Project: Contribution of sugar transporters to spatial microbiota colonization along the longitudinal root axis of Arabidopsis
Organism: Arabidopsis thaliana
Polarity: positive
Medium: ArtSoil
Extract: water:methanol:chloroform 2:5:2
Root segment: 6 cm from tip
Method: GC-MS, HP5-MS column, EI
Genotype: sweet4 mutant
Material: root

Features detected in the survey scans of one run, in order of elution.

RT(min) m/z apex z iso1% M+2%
12.37 84.0 2.0e3 - - -
12.38 129.0 4.2e3 - - -
12.38 117.0 9.8e3 - - -
12.38 257.1 9.0e3 1 23 12
12.38 132.0 5.2e3 - - -
12.38 145.1 2.0e3 - - -
12.41 210.9 2.0e3 1 22 -
12.44 66.9 1.8e3 - - -
12.47 341.0 2.5e3 1 36 -
12.47 591.2 1.5e3 1 54 -
12.47 326.1 4.9e3 - - -
12.47 327.0 2.7e3 - - -
12.48 271.0 2.4e3 1 25 20
12.49 282.0 2.4e3 - - -
12.50 415.0 2.7e3 1 41 27
12.50 267.0 2.3e3 - - -
12.50 221.1 1.0e4 1 26 14
12.50 281.0 8.5e3 - - -
12.50 401.0 7.3e3 1 42 28
12.50 283.0 1.6e3 - - -
12.50 245.0 2.4e3 - - -
12.55 217.1 2.6e3 - - -
12.63 275.1 1.4e3 1 32 -
12.63 66.9 1.8e3 - - -
12.66 104.0 1.4e3 - - -
12.67 172.1 3.5e3 - - -
12.67 102.0 3.3e3 - - -
12.67 191.0 2.6e3 - - -
12.67 169.0 2.5e3 - - -
12.67 98.0 2.0e3 - - -
12.67 335.0 1.9e3 - - -
12.67 171.0 1.7e3 - - -
12.67 153.9 1.5e3 - - -
12.67 133.0 1.2e4 - - -
12.67 258.1 1.2e4 - - -
12.67 159.0 1.1e4 - - -
12.67 115.1 7.7e3 - - -
12.67 130.0 7.6e3 - - -
12.67 348.2 5.9e3 1 32 16
12.67 204.1 5.6e3 - - -
12.67 118.1 5.5e3 - - -
12.67 219.1 5.2e3 - - -
12.67 72.1 5.1e3 - - -
12.67 128.0 4.6e3 - - -
12.67 203.0 4.3e3 - - -
12.67 144.0 4.2e3 - - -
12.67 259.1 4.0e3 - - -
12.67 129.0 3.7e3 - - -
12.67 316.1 3.3e3 - - -
12.67 245.1 2.6e3 - - -
12.67 214.1 2.6e3 - - -
12.67 160.0 2.5e3 - - -
12.67 305.1 2.5e3 - - -
12.67 125.0 2.3e3 - - -
12.67 221.0 1.9e3 - - -
12.67 229.0 1.8e3 - - -
12.67 242.0 1.6e3 - - -
12.67 99.0 1.6e3 - - -
12.67 173.0 1.6e3 - - -
12.67 90.0 1.5e3 - - -
12.67 158.0 1.5e3 - - -
12.67 206.0 1.4e3 - - -
12.67 217.1 9.6e3 - - -
12.67 213.1 9.4e3 - - -
12.67 215.1 6.4e3 - - -
12.67 333.1 5.7e3 - - -
12.67 243.1 5.6e3 - - -
12.67 114.0 5.1e3 - - -
12.67 216.0 4.5e3 - - -
12.67 244.0 3.3e3 - - -
12.67 101.0 3.1e3 - - -
12.67 334.1 2.3e3 - - -
12.67 220.0 2.2e3 - - -
12.67 205.0 2.0e3 - - -
12.67 246.0 2.0e3 - - -
12.67 119.0 1.8e3 - - -
12.68 103.0 8.5e3 - - -
12.68 307.1 3.5e3 1 34 21
12.68 84.0 2.4e3 - - -
12.68 174.0 2.4e3 - - -
12.68 271.0 4.3e3 1 26 -
12.69 451.0 1.5e3 1 34 -
12.75 174.1 3.5e3 - - -
12.78 231.0 1.8e3 - - -
12.78 197.1 2.6e3 - - -
12.79 155.0 2.1e3 - - -
12.79 212.1 1.5e3 - - -
12.81 233.1 1.6e3 - - -
12.82 160.0 2.6e3 - - -
12.82 307.1 1.2e4 1 30 14
12.82 189.0 4.4e3 - - -
12.82 205.0 3.1e3 - - -
12.82 277.1 2.8e3 - - -
12.83 187.1 1.9e3 - - -
12.83 303.1 1.8e3 1 31 -
12.83 169.0 1.6e3 - - -
12.84 204.1 4.5e3 - - -
12.86 84.0 7.1e3 - - -
12.86 90.1 5.0e3 - - -
12.86 142.0 1.7e3 - - -
12.86 83.0 7.2e3 - - -
12.86 157.1 6.5e3 - - -
12.86 229.1 4.7e3 - - -
12.86 275.1 2.8e3 - - -
12.86 139.0 2.3e3 - - -
12.86 258.1 2.0e3 - - -
12.86 172.1 2.0e3 - - -
12.86 140.0 1.6e3 - - -
12.86 144.0 1.5e3 - - -
12.86 158.0 5.5e3 1 20 -
12.87 230.1 2.2e3 - - -
12.87 257.0 2.0e3 - - -
12.87 220.0 1.7e3 - - -
12.87 231.1 1.5e3 - - -
12.89 255.0 2.2e3 - - -
12.90 166.0 3.3e3 - - -
12.90 232.1 3.8e3 - - -
12.90 98.0 2.4e3 - - -
12.90 224.0 2.3e3 - - -
12.90 211.0 2.2e3 - - -
12.90 188.0 2.2e3 - - -
12.90 181.0 2.0e3 - - -
12.90 128.1 9.4e3 - - -
12.90 116.0 8.5e3 - - -
12.90 85.1 6.3e3 - - -
12.90 109.0 3.3e3 - - -
12.90 183.0 2.5e3 - - -
12.90 216.0 2.2e3 - - -
12.90 169.0 1.5e3 - - -
12.91 110.0 1.8e3 - - -
12.91 273.0 1.7e3 - - -
12.91 190.0 1.5e3 - - -
12.91 221.1 5.9e3 - - -
12.91 165.0 2.5e3 - - -
12.91 261.1 2.0e3 - - -
12.92 292.2 1.2e4 1 26 10
12.92 129.0 1.1e4 - - -
12.92 288.1 3.3e3 - - -
12.92 145.0 3.2e3 - - -
12.92 203.0 1.8e3 - - -
12.92 307.1 1.5e3 - - -
12.92 275.1 5.4e3 1 24 -
12.92 306.1 3.6e3 - - -
12.92 171.0 1.6e3 - - -
12.96 231.1 3.4e3 - - -
12.96 160.0 2.9e3 - - -
12.96 179.1 2.4e3 - - -
12.96 95.0 1.7e3 - - -
12.96 151.0 1.5e3 - - -
12.96 82.0 2.2e3 - - -
12.96 125.1 1.5e3 - - -
12.96 83.1 3.4e3 - - -
12.96 137.1 2.8e3 - - -
12.96 180.1 2.7e3 - - -
12.96 189.0 2.6e3 - - -
12.96 96.0 2.6e3 - - -
12.96 81.0 2.0e3 - - -
12.96 111.0 2.0e3 - - -
12.96 138.1 1.6e3 - - -
12.97 156.1 1.2e4 - - -
12.97 230.1 3.7e3 - - -
12.97 123.1 3.3e3 - - -
12.97 111.1 2.4e3 - - -
12.97 109.0 2.0e3 - - -
12.97 258.0 1.8e3 - - -
12.97 363.1 1.4e3 - - -
12.97 102.0 4.3e3 - - -
12.97 362.2 3.3e3 - - -
12.97 157.1 2.6e3 - - -
12.97 257.0 1.6e3 - - -
12.97 321.1 1.5e3 1 28 -
12.97 204.0 3.1e3 - - -
12.97 144.0 1.5e3 - - -
12.98 245.0 2.1e3 - - -
12.99 345.1 3.6e3 1 30 21
12.99 255.0 3.0e3 - - -
13.00 307.1 2.2e3 1 30 -
13.02 84.1 5.5e3 - - -
13.02 319.1 1.6e3 - - -
13.02 86.0 8.7e3 - - -
13.02 72.1 6.2e3 - - -
13.02 98.0 6.0e3 - - -
13.02 70.0 4.6e3 - - -
13.02 138.9 4.5e3 - - -
13.02 224.0 4.0e3 1 20 13
13.02 236.0 3.4e3 1 20 14
13.02 252.0 3.1e3 1 22 16
13.02 112.0 2.6e3 - - -
13.02 83.0 2.4e3 - - -
13.02 82.0 1.4e3 - - -
13.02 267.1 5.4e3 1 17 15
13.02 272.1 2.2e3 - - -
13.02 164.9 2.0e3 - - -
13.03 101.0 6.4e3 - - -
13.03 116.0 4.2e3 - - -
13.03 145.0 2.2e3 - - -
13.03 163.0 2.0e3 1 18 -
13.03 144.0 1.9e3 - - -
13.04 133.0 1.2e4 - - -
13.04 117.0 9.4e3 1 17 22
13.04 243.1 8.9e3 - - -
13.04 143.0 8.3e3 - - -
13.04 161.0 6.3e3 1 15 -
13.04 190.0 4.9e3 - - -
13.04 155.0 4.6e3 - - -
13.04 171.0 4.3e3 - - -
13.04 142.0 4.2e3 - - -
13.04 317.1 3.3e3 - - -
13.04 81.0 2.9e3 - - -
13.04 273.1 2.8e3 1 29 21
13.04 231.1 2.6e3 - - -
13.04 332.1 2.5e3 - - -
13.04 177.0 2.4e3 - - -
13.04 305.1 1.8e3 - - -
13.04 199.0 1.7e3 - - -
13.04 304.0 1.4e3 - - -
13.04 245.0 3.6e3 - - -
13.04 157.1 2.8e3 - - -
13.04 159.0 2.0e3 - - -
13.04 135.0 2.0e3 - - -
13.04 169.1 1.9e3 - - -
13.04 170.0 1.8e3 - - -
13.04 182.9 1.7e3 - - -
13.04 215.0 1.7e3 - - -
13.04 244.1 3.5e3 - - -
13.05 128.0 4.5e3 - - -
13.06 242.2 7.6e3 - - -
13.07 221.1 1.0e4 1 25 16
13.08 207.0 5.1e3 - - -
13.08 295.0 3.8e3 1 29 21
13.08 281.0 3.4e3 1 31 19
13.08 369.1 1.8e3 1 36 23
13.08 341.0 1.6e3 1 36 -
13.08 207.9 1.4e3 - - -
13.08 319.0 1.4e3 1 29 -
13.09 218.0 1.7e3 - - -
13.10 173.0 1.4e3 - - -
13.11 159.0 1.7e3 - - -
13.13 197.1 4.3e3 1 21 -
13.13 212.1 2.1e3 - - -
13.17 285.2 1.5e3 - - -
13.18 416.1 1.4e3 1 42 -
13.22 299.0 2.1e3 1 28 -
13.25 304.1 3.7e3 - - -
13.25 255.0 1.6e3 - - -
13.25 292.0 1.4e3 - - -
13.25 126.0 9.7e3 - - -
13.25 216.1 8.1e3 - - -
13.25 72.1 5.8e3 - - -
13.25 188.1 5.5e3 - - -
13.25 113.0 4.3e3 - - -
13.25 132.0 4.0e3 - - -
13.25 139.0 3.3e3 - - -
13.25 158.0 2.9e3 - - -
13.25 329.1 2.8e3 - - -
13.25 135.0 2.7e3 - - -
13.25 231.0 2.3e3 - - -
13.25 159.0 2.2e3 - - -
13.25 202.0 2.2e3 - - -
13.25 200.0 2.1e3 - - -
13.25 419.2 2.1e3 1 36 24
13.25 346.1 1.7e3 - - -
13.25 83.0 1.7e3 - - -
13.25 81.0 1.6e3 - - -
13.25 214.0 1.5e3 - - -
13.26 229.1 1.3e4 - - -
13.26 157.0 1.3e4 - - -
13.26 190.1 1.2e4 - - -
13.26 116.1 7.1e3 - - -
13.26 89.0 6.2e3 - - -
13.26 422.2 6.1e3 1 42 21
13.26 175.1 5.0e3 1 22 -
13.26 143.0 4.4e3 - - -
13.26 305.1 4.3e3 - - -
13.26 230.1 4.0e3 - - -
13.26 344.1 3.7e3 - - -
13.26 345.1 3.6e3 - - -
13.26 115.0 3.5e3 - - -
13.26 211.1 3.1e3 - - -
13.26 145.0 2.8e3 - - -
13.26 163.0 2.8e3 - - -
13.26 87.0 2.8e3 - - -
13.26 161.0 2.6e3 - - -
13.26 395.2 2.6e3 1 34 24
13.26 114.0 2.4e3 - - -
13.26 301.1 2.4e3 - - -
13.26 292.1 2.3e3 - - -
13.26 215.1 2.1e3 - - -
13.26 201.0 2.1e3 - - -
13.26 112.0 2.1e3 - - -
13.26 88.0 2.0e3 - - -
13.26 99.0 1.9e3 - - -
13.26 271.1 1.7e3 - - -
13.26 140.0 1.7e3 - - -
13.26 330.0 1.6e3 - - -
13.26 260.1 1.5e3 - - -
13.26 434.2 1.5e3 - - -
13.26 151.0 1.4e3 - - -
13.26 130.0 1.2e4 - - -
13.26 102.0 6.6e3 - - -
13.26 306.1 6.2e3 - - -
13.26 291.1 5.6e3 - - -
13.26 154.0 4.3e3 - - -
13.26 160.0 2.8e3 - - -
13.26 177.0 2.7e3 - - -
13.26 91.0 2.3e3 - - -
13.26 84.0 2.3e3 - - -
13.26 222.0 2.0e3 - - -
13.26 170.0 1.8e3 - - -
13.26 331.1 1.5e3 - - -
13.26 142.0 2.2e3 - - -
13.26 93.0 2.1e3 - - -
13.26 144.0 1.6e3 - - -
13.27 153.0 2.0e3 - - -
13.27 64.0 1.4e3 - - -
13.27 185.0 2.2e3 - - -
13.27 62.9 1.6e3 - - -
13.27 90.0 1.5e3 - - -
13.27 66.9 2.0e3 - - -
13.28 174.1 7.5e3 - - -
13.28 241.0 1.5e3 - - -
13.28 110.0 1.5e3 - - -
13.30 257.1 2.5e3 - - -
13.32 66.9 1.4e3 - - -
13.37 271.2 1.6e3 - - -
13.38 295.0 3.4e3 1 31 15
13.39 305.0 1.6e3 - - -
13.41 394.1 2.2e3 1 41 23
13.41 218.0 1.6e3 - - -
13.42 205.1 7.0e3 1 21 -
13.42 217.0 5.5e3 - - -
13.42 189.0 1.6e3 - - -
13.42 319.1 1.4e3 - - -
13.42 333.1 1.4e3 - - -
13.42 104.0 1.7e3 - - -
13.43 116.0 8.9e3 - - -
13.43 161.0 4.0e3 1 16 -
13.43 101.0 3.5e3 - - -
13.43 87.9 1.7e3 - - -
13.43 66.9 1.4e3 - - -
13.49 259.1 2.1e3 - - -
13.49 349.1 1.8e3 1 31 14
13.51 243.1 8.4e3 - - -
13.51 171.0 7.8e3 - - -
13.51 172.0 2.7e3 - - -
13.51 186.0 3.5e3 - - -
13.51 334.1 7.6e3 - - -
13.51 294.1 3.0e3 1 26 -
13.51 277.1 2.4e3 - - -
13.52 319.1 7.1e3 1 33 18
13.52 307.1 9.5e3 1 31 16
13.52 394.2 7.2e3 1 42 22
13.52 293.1 6.4e3 - - -
13.52 335.1 3.5e3 1 29 -
13.52 305.1 3.3e3 - - -
13.52 393.2 3.0e3 - - -
13.52 306.1 2.2e3 - - -
13.52 322.1 2.1e3 - - -
13.52 511.2 2.0e3 1 52 -
13.52 117.0 8.5e3 - - -
13.52 189.0 6.3e3 - - -
13.53 207.0 6.0e3 1 23 20
13.53 211.0 4.7e3 - - -
13.53 341.1 3.3e3 1 31 -
13.53 266.0 2.2e3 - - -
13.53 315.1 8.1e3 1 30 16
13.53 101.0 7.2e3 - - -
13.53 445.2 5.9e3 1 30 22
13.53 370.1 5.3e3 1 32 21
13.53 256.0 3.6e3 - - -
13.53 285.0 1.8e3 - - -
13.53 389.1 1.4e3 1 35 -
13.53 387.1 3.2e3 1 28 -
13.53 373.0 2.3e3 1 36 20
13.53 241.0 2.2e3 - - -
13.53 328.1 2.0e3 - - -
13.53 314.0 1.8e3 - - -
13.53 225.0 1.6e3 - - -
13.56 116.0 1.1e4 - - -
13.56 83.1 6.5e3 - - -
13.56 173.1 4.7e3 - - -
13.56 172.0 4.3e3 - - -
13.56 174.0 3.0e3 - - -
13.56 160.0 1.6e3 - - -
13.56 204.1 1.3e4 - - -
13.56 230.1 1.3e4 - - -
13.56 130.1 1.2e4 - - -
13.56 301.1 1.2e4 - - -
13.56 115.0 1.1e4 - - -
13.56 362.2 1.1e4 1 39 16
13.56 142.0 1.0e4 - - -
13.56 273.1 1.0e4 1 26 15
13.56 132.0 9.6e3 - - -
13.56 188.0 9.1e3 - - -
13.56 72.1 8.1e3 - - -
13.56 146.1 7.1e3 - - -
13.56 228.1 7.0e3 - - -
13.56 344.2 6.7e3 - - -
13.56 244.1 6.6e3 - - -
13.56 272.1 5.7e3 - - -
